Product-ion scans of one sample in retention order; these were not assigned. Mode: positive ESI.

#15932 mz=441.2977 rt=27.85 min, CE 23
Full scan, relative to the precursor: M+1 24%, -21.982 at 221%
122.106 / 2%; 202.089 / 4%; 225.137 / 2%; 307.743 / 2%
419.812 / 2%; 441.297 / 100%

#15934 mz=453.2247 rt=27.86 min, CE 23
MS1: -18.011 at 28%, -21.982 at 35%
55.084 / 11%; 101.990 / 12%; 137.959 / 13%; 173.850 / 10%
242.116 / 12%; 308.294 / 12%; 453.225 / 100%

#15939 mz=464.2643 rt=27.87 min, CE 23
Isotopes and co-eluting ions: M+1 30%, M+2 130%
117.105 / 100%; 133.967 / 78%; 152.027 / 76%; 210.074 / 74%
215.962 / 90%; 240.978 / 95%; 448.899 / 77%

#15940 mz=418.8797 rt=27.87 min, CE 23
81.061 / 82%; 90.031 / 100%; 132.129 / 88%; 266.702 / 86%
337.256 / 92%

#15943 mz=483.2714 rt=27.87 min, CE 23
51.929 / 84%; 113.905 / 90%; 114.848 / 81%; 344.879 / 93%
384.139 / 100%

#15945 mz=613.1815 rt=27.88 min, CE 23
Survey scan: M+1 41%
72.925 / 39%; 173.025 / 39%; 173.929 / 47%; 197.862 / 36%
342.700 / 41%; 356.071 / 47%; 357.068 / 100%; 358.068 / 83%
369.659 / 43%; 559.223 / 46%

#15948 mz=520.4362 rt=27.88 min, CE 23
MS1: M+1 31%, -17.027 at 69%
60.918 / 90%; 71.985 / 82%; 77.871 / 83%; 84.908 / 100%
147.100 / 94%; 161.994 / 93%; 162.061 / 90%; 304.930 / 89%
382.768 / 89%

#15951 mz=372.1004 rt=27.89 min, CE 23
61.044 / 54%; 133.970 / 49%; 349.112 / 54%; 356.072 / 100%

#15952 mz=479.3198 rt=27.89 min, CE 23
90.215 / 98%; 102.040 / 84%; 123.190 / 93%; 124.602 / 89%
165.725 / 100%; 168.424 / 81%; 169.469 / 84%

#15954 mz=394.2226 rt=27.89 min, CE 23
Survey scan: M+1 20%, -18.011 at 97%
54.065 / 78%; 97.088 / 100%; 122.975 / 81%; 301.969 / 87%

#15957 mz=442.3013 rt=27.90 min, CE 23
63.824 / 10%; 65.177 / 13%; 70.430 / 11%; 100.336 / 11%
102.887 / 13%; 128.315 / 12%; 129.307 / 12%; 244.636 / 11%
249.606 / 12%; 383.583 / 10%; 442.300 / 100%

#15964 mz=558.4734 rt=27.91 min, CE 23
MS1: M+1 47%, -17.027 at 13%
189.883 / 96%; 240.777 / 77%; 300.221 / 100%; 369.894 / 90%

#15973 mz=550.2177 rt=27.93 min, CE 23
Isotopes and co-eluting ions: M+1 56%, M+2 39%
90.876 / 92%; 155.929 / 100%; 248.111 / 84%; 253.891 / 91%
257.872 / 100%

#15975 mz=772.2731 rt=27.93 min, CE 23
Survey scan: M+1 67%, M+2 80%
98.003 / 61%; 147.194 / 86%; 184.074 / 100%; 207.250 / 69%
221.084 / 72%; 239.096 / 72%; 239.779 / 67%; 304.049 / 67%
369.122 / 78%; 419.337 / 71%; 444.367 / 66%; 531.393 / 67%
653.092 / 88%

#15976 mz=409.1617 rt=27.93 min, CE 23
70.938 / 12%; 102.992 / 11%; 124.967 / 11%; 126.095 / 14%
222.833 / 11%; 337.303 / 11%; 409.161 / 100%

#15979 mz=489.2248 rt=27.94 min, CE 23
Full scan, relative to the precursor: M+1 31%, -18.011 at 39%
120.897 / 5%; 143.147 / 4%; 180.869 / 4%; 197.974 / 4%
208.992 / 4%; 216.998 / 4%; 257.026 / 5%; 295.308 / 4%
418.996 / 6%; 489.225 / 100%

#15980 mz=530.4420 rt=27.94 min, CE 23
101.099 / 97%; 128.862 / 92%; 143.985 / 95%; 152.176 / 100%
175.142 / 99%; 292.104 / 85%

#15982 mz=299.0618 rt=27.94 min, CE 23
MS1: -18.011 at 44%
113.971 / 67%; 199.126 / 73%; 248.208 / 84%; 299.061 / 100%

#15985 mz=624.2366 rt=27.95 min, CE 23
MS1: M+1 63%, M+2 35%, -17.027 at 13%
104.955 / 74%; 135.901 / 76%; 220.100 / 76%; 233.776 / 74%
256.209 / 77%; 295.102 / 100%

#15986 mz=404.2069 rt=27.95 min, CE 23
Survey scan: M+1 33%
88.978 / 100%; 105.118 / 89%; 172.957 / 76%; 187.866 / 77%
204.153 / 85%; 366.945 / 90%

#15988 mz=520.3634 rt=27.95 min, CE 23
56.854 / 80%; 68.537 / 83%; 120.471 / 86%; 128.922 / 84%
163.644 / 100%; 238.203 / 87%; 500.952 / 93%

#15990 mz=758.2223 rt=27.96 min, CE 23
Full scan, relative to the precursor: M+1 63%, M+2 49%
80.948 / 5%; 88.978 / 4%; 107.967 / 4%; 149.045 / 9%
167.056 / 4%; 184.074 / 15%; 221.085 / 9%; 225.042 / 8%
239.095 / 14%; 281.051 / 28%; 295.105 / 6%; 299.062 / 100%
341.018 / 11%; 355.069 / 39%; 359.028 / 47%; 415.037 / 39%
429.089 / 62%; 503.107 / 55%; 505.972 / 4%; 607.771 / 4%
624.787 / 4%; 758.221 / 9%

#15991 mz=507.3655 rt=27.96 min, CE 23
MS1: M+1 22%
87.937 / 6%; 149.023 / 6%; 312.188 / 7%; 339.028 / 7%
385.094 / 6%; 507.365 / 100%

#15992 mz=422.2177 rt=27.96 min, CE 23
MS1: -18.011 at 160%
81.040 / 98%; 117.913 / 94%; 144.905 / 94%; 174.117 / 85%
255.867 / 97%; 279.811 / 84%; 288.012 / 100%; 303.347 / 86%
397.047 / 93%

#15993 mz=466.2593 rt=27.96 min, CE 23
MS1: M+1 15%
107.931 / 91%; 147.972 / 100%; 325.926 / 97%; 335.658 / 99%

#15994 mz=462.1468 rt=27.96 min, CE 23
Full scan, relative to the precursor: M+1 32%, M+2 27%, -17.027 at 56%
58.017 / 82%; 65.410 / 74%; 66.224 / 100%; 71.552 / 78%
80.574 / 77%; 122.451 / 79%; 137.064 / 81%; 440.485 / 98%

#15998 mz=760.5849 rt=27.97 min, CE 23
184.073 / 100%; 221.085 / 23%; 239.095 / 33%; 281.052 / 50%
282.052 / 27%; 299.062 / 97%; 300.061 / 62%; 301.058 / 55%
355.071 / 36%; 357.068 / 33%; 359.029 / 41%; 360.029 / 24%
361.027 / 31%; 415.037 / 30%; 416.038 / 30%; 417.035 / 43%
429.089 / 43%; 430.089 / 40%; 431.088 / 50%; 503.106 / 29%
504.109 / 31%; 505.104 / 65%

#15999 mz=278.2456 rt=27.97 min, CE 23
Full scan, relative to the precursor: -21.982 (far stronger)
62.978 / 47%; 178.930 / 50%; 278.245 / 100%

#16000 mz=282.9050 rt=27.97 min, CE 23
50.944 / 66%; 59.047 / 64%; 138.175 / 61%; 140.842 / 69%
202.066 / 100%; 212.802 / 69%

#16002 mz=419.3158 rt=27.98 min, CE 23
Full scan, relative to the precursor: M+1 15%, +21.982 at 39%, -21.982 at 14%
62.718 / 76%; 70.571 / 93%; 83.802 / 81%; 89.189 / 95%
94.681 / 96%; 112.560 / 79%; 124.186 / 100%; 126.426 / 94%
130.513 / 98%; 131.878 / 94%

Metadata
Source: Homo sapiens
MS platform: Thermo Orbitrap Exploris 240
Sample: material: cultured fibroblast cells; time: 24 hours post infection; treatment: mock infection; strain: HFF-hTERT fibroblasts; chromatography: Reversed phase; Phenomenex Kinetex C18 (100 x 2.1mm,2.6um); sample source: Primary human fibroblast cells (HFF)
Data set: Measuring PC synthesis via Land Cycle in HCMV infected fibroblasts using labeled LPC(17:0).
